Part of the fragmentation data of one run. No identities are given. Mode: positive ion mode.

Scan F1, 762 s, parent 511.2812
# Product m/z	Rel. Int.
87.053	4
142.937	100
185.892	3
213.019	4
265.240	5
292.808	4
415.300	4
439.168	3
450.229	4
472.459	4
478.446	4
490.352	4
508.347	9
508.471	3
508.582	24
509.345	8
509.584	10
511.286	20

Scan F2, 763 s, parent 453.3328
# Product m/z	Rel. Int.
187.037	51
205.044	4
211.103	11
226.024	7
231.081	6
256.127	8
282.317	6
329.094	5
342.773	9
345.209	4
434.380	9
435.514	3
451.322	5
453.330	100

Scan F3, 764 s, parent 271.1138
# Product m/z	Rel. Int.
167.106	12
190.119	12
228.122	9
230.892	7
253.047	9
253.143	8
271.117	100

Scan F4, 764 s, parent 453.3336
# Product m/z	Rel. Int.
184.887	6
187.035	100
200.202	10
205.038	9
302.824	7
332.994	6
430.825	16
440.708	5
451.213	8
453.330	93

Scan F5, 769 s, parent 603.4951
# Product m/z	Rel. Int.
166.970	14
205.191	24
213.008	14
215.035	13
242.160	17
302.893	15
303.193	16
389.344	28
390.350	19
417.363	19
419.395	15
489.396	25
585.492	41
587.537	15
600.418	16
600.465	70
601.487	100
601.558	44

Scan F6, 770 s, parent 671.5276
# Product m/z	Rel. Int.
81.030	7
202.140	6
263.117	5
263.159	8
382.390	5
406.997	7
513.028	5
582.899	7
586.484	6
594.440	5
650.540	7
663.459	5
667.746	6
668.492	10
669.411	7
669.506	82
669.582	25
671.520	100

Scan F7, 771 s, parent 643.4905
# Product m/z	Rel. Int.
81.031	8
84.089	10
100.085	9
106.052	15
177.171	9
232.910	9
237.222	25
294.241	28
295.242	11
312.249	9
401.270	9
525.839	9
605.439	16
623.502	9
640.477	13
641.485	46
641.545	17
643.494	100

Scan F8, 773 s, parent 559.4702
# Product m/z	Rel. Int.
141.107	5
173.096	6
176.116	6
186.995	5
201.082	9
205.194	5
207.173	5
248.254	6
263.240	7
282.270	5
419.360	6
459.385	7
498.482	5
511.473	6
542.490	11
557.390	6
557.450	7
559.465	100

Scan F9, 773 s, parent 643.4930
# Product m/z	Rel. Int.
176.081	47
237.230	41
241.159	41
266.246	41
283.135	41
294.241	75
337.244	43
382.278	45
395.292	53
399.290	69
406.390	52
605.441	57
623.510	67
640.404	77
640.544	100
641.467	84
641.506	93
641.544	68

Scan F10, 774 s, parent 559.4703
# Product m/z	Rel. Int.
107.084	4
124.092	5
141.093	4
177.022	4
177.057	6
178.057	4
183.137	6
187.150	4
235.137	4
278.269	5
307.271	5
462.407	5
523.436	5
543.482	6
545.487	4
557.418	10
557.456	14
559.467	100

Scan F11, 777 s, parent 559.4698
# Product m/z	Rel. Int.
133.084	8
159.116	6
173.098	5
177.053	13
190.902	6
193.159	9
202.012	6
241.118	4
264.269	5
265.257	5
270.279	7
276.122	5
284.300	5
448.276	6
557.379	8
557.449	10
557.525	7
559.466	100

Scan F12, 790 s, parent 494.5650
# Product m/z	Rel. Int.
90.974	3
99.079	3
126.028	6
153.168	3
175.147	4
184.892	3
198.084	3
240.136	3
242.289	4
249.226	2
278.817	3
284.280	4
326.882	4
452.172	4
473.805	3
489.790	3
492.456	2
494.564	100

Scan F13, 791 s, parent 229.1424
# Product m/z	Rel. Int.
145.952	5
163.006	9
163.965	4
186.981	11
189.111	4
190.102	7
229.142	100

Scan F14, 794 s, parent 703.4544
# Product m/z	Rel. Int.
118.089	4
137.112	3
184.072	5
264.133	3
313.275	4
325.889	3
331.268	3
405.327	2
454.286	4
634.521	2
637.512	3
638.388	2
682.521	2
683.610	3
700.623	3
701.412	3
701.532	23
703.456	100

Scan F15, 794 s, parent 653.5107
# Product m/z	Rel. Int.
173.097	11
180.108	10
289.181	9
304.051	10
318.218	15
344.962	14
346.242	38
347.255	18
615.550	9
636.016	10
636.548	11
649.451	12
650.479	17
651.307	17
651.424	11
651.488	90
651.926	10
653.515	100

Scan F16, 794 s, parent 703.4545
# Product m/z	Rel. Int.
101.077	2
137.105	3
162.911	3
251.232	3
258.902	2
284.815	2
293.203	2
321.261	2
331.252	2
371.097	3
421.279	3
562.494	2
636.150	3
683.479	2
700.571	4
701.101	2
701.534	20
703.456	100

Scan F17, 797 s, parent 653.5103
# Product m/z	Rel. Int.
163.110	5
208.143	4
273.185	12
276.174	5
328.145	4
329.252	5
330.253	5
346.223	4
346.254	11
347.243	5
372.249	5
521.424	5
584.508	12
637.512	5
650.479	9
651.498	36
651.954	6
653.508	100

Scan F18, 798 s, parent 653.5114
# Product m/z	Rel. Int.
123.041	3
233.152	3
287.200	3
345.242	4
346.251	14
347.221	3
348.260	5
358.141	4
370.238	3
397.262	4
422.979	4
584.499	5
589.537	4
650.471	5
651.437	7
651.498	28
651.557	4
653.510	100

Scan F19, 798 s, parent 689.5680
# Product m/z	Rel. Int.
305.867	12
307.937	12
307.951	13
336.721	13
361.227	12
380.261	11
465.010	12
525.860	11
603.909	12
612.426	11
620.427	17
642.775	11
685.544	11
686.536	40
686.791	11
687.406	11
687.552	86
689.569	100

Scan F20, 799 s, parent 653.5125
# Product m/z	Rel. Int.
90.053	4
107.083	6
194.132	5
215.149	4
251.237	7
283.272	5
316.209	4
346.249	18
347.257	7
650.440	4
650.502	7
651.413	4
651.491	26
651.562	5
651.678	5
651.726	5
651.966	8
653.513	100

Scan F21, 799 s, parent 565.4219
# Product m/z	Rel. Int.
173.093	26
191.104	8
252.268	12
258.157	28
259.162	9
264.268	53
265.271	17
281.296	7
282.282	8
310.306	17
330.254	23
544.510	8
545.515	18
548.522	7
562.435	9
563.422	11
563.475	13
565.422	100

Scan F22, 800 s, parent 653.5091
# Product m/z	Rel. Int.
142.931	4
143.108	5
166.094	4
211.142	6
259.166	5
273.187	6
275.190	6
299.115	4
346.238	10
347.246	6
421.377	5
617.572	4
625.245	5
651.334	5
651.497	36
651.676	7
651.945	8
653.507	100

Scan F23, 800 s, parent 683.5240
# Product m/z	Rel. Int.
115.077	3
133.108	3
330.245	3
345.248	4
427.262	3
503.913	3
601.387	3
606.450	3
611.919	3
625.409	3
650.485	3
680.410	3
680.499	11
680.622	3
680.720	4
681.506	10
681.548	5
683.521	100

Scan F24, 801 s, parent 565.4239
# Product m/z	Rel. Int.
173.096	15
191.103	7
252.280	6
258.160	25
264.268	20
282.278	25
283.283	11
309.325	9
310.310	17
311.313	8
330.254	16
544.502	13
545.514	8
547.502	8
562.454	14
563.403	9
563.457	21
565.426	100

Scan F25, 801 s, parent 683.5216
# Product m/z	Rel. Int.
117.086	4
123.115	4
125.096	4
142.936	4
214.171	4
263.167	5
265.168	3
282.279	6
330.713	4
442.250	4
607.476	5
679.407	4
680.504	6
680.546	8
680.958	4
681.493	14
681.535	8
683.526	100

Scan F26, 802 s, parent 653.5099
# Product m/z	Rel. Int.
110.034	2
173.136	2
211.076	2
256.240	2
265.246	2
282.964	2
346.250	12
358.797	2
584.497	3
587.450	2
639.483	2
650.482	7
650.534	2
651.435	2
651.498	26
651.687	5
651.937	3
653.509	100

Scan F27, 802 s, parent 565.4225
# Product m/z	Rel. Int.
83.090	19
173.095	29
188.133	22
258.158	30
264.276	28
282.279	29
283.293	21
299.306	22
309.328	23
310.309	100
327.335	29
330.264	45
331.256	55
544.506	67
545.508	50
562.481	49
563.404	25
563.490	48

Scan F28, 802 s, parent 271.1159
# Product m/z	Rel. Int.
133.100	9
172.085	6
190.895	11
229.145	6
271.114	100

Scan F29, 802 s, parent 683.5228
# Product m/z	Rel. Int.
132.993	4
163.908	4
175.126	5
291.152	4
351.194	4
357.279	4
363.334	4
377.258	4
525.361	4
571.303	5
647.528	4
669.510	7
680.446	6
680.500	10
680.705	4
681.465	11
681.503	12
683.522	100

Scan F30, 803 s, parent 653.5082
# Product m/z	Rel. Int.
198.061	3
224.163	3
226.871	5
240.179	2
250.828	3
273.179	3
315.206	3
331.197	3
346.253	7
348.195	3
526.103	3
549.361	3
635.486	4
651.203	5
651.492	25
651.702	3
651.932	4
653.511	100

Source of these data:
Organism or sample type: Mus musculus
Acquired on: maXis
Preparation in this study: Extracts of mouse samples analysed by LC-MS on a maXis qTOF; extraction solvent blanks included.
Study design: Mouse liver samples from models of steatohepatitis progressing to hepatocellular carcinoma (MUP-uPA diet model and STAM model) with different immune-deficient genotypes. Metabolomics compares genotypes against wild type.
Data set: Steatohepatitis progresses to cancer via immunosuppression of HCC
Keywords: HCC, NAFLD, NASH
Repository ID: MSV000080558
